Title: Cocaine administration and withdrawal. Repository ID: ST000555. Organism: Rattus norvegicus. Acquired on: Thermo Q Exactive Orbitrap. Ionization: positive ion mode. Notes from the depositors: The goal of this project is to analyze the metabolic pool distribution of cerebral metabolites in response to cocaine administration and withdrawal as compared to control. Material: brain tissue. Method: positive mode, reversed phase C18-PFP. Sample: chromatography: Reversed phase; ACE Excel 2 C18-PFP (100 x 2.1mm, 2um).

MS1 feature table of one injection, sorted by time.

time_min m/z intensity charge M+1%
5.71 734.9 1.5e5 - -
5.71 734.0 1.3e5 - -
5.72 161.0 1.9e5 - -
5.76 738.4 1.4e6 1 41
5.76 378.3 3.5e5 - -
5.76 743.7 2.6e5 1 48
5.76 380.7 1.5e5 - -
5.83 198.9 1.8e5 - -
5.84 848.5 5.7e5 1 64
5.85 822.5 1.3e5 - -
5.86 810.4 3.2e5 1 43
5.86 414.3 2.3e5 1 11
5.89 391.1 2.1e5 1 33
5.89 413.4 1.6e5 - -
5.89 371.0 1.5e5 1 21
5.90 739.0 2.8e5 - -
5.91 376.2 7.3e5 1 25
5.91 388.0 2.5e5 1 22
5.91 381.4 2.2e5 1 26
5.97 417.4 6.2e5 1 25
5.98 411.9 1.1e6 1 17
5.98 395.2 1.3e7 1 25
5.98 806.5 9.6e6 - -
5.98 811.0 7.3e6 1 41
5.98 394.6 1.6e6 - -
5.98 810.1 1.1e6 - -
5.98 454.0 3.5e5 1 36
5.98 619.5 3.0e5 - -
5.98 495.7 1.9e5 1 34
5.98 681.3 1.3e5 - -
5.99 806.2 1.4e7 - -
5.99 808.1 1.8e6 - -
5.99 818.9 4.2e5 - -
5.99 603.6 1.8e5 - -
5.99 801.6 1.6e5 - -
5.99 817.5 1.4e5 - -
5.99 265.1 1.4e5 - -
6.00 623.4 3.4e6 - -
6.00 624.5 3.0e6 - -
6.00 620.6 5.8e5 - -
6.00 819.7 3.9e5 1 68
6.00 898.9 2.5e5 1 60
6.00 426.3 2.0e5 - -
6.00 898.0 1.8e5 - -
6.00 802.3 1.8e5 - -
6.00 427.2 1.8e5 - -
6.00 900.9 1.5e5 1 48
6.00 896.4 1.4e5 - -
6.00 604.2 1.3e5 1 34
6.00 897.1 1.3e5 - -
6.00 438.7 1.3e5 - -
6.00 503.2 3.8e5 1 30
6.00 505.2 2.4e5 1 46
6.00 507.3 1.4e5 - -
6.02 204.7 1.1e6 - -
6.02 328.7 5.6e5 - -
6.02 208.7 3.6e5 1 10
6.02 330.0 2.3e5 - -
6.02 206.0 2.0e5 - -
6.03 282.7 2.8e5 1 11
6.03 161.0 2.8e5 - -
6.03 207.9 2.4e5 - -
6.03 176.1 1.7e5 - -
6.04 173.0 1.1e6 - -
6.04 206.7 7.2e5 - -
6.04 174.9 6.5e5 - -
6.04 326.7 5.2e5 - -
6.04 330.8 5.0e5 1 30
6.04 177.0 4.0e5 - -
6.04 204.1 3.1e5 - -
6.04 332.7 2.1e5 1 30
6.04 288.6 1.8e5 - -
6.04 256.8 1.8e5 1 18
6.04 328.1 1.5e5 - -
6.07 198.8 3.0e5 - -
6.08 608.3 1.6e5 1 59
6.13 410.8 1.3e5 - -
6.14 848.4 7.7e5 1 57
6.21 282.1 1.6e5 - -
6.21 268.7 1.5e5 - -
6.24 186.9 2.8e5 - -
6.25 155.1 1.3e5 - -
6.27 181.0 5.4e5 - -
6.27 196.8 3.5e5 - -
6.27 165.0 3.1e5 - -
6.27 139.1 3.1e5 - -
6.27 206.6 2.8e5 - -
6.27 212.6 2.0e5 - -
6.27 208.8 1.5e5 - -
6.27 204.7 3.8e5 - -
6.28 96.9 1.2e6 1 4
6.28 198.1 1.4e5 - -
6.29 125.1 1.9e5 1 11
6.30 181.9 3.4e5 1 20
6.31 195.2 3.9e5 - -
6.31 180.3 1.8e5 - -
6.34 195.8 1.5e6 - -
6.35 96.1 2.4e5 - -
6.49 96.1 1.9e5 - -
6.61 209.8 1.7e5 - -
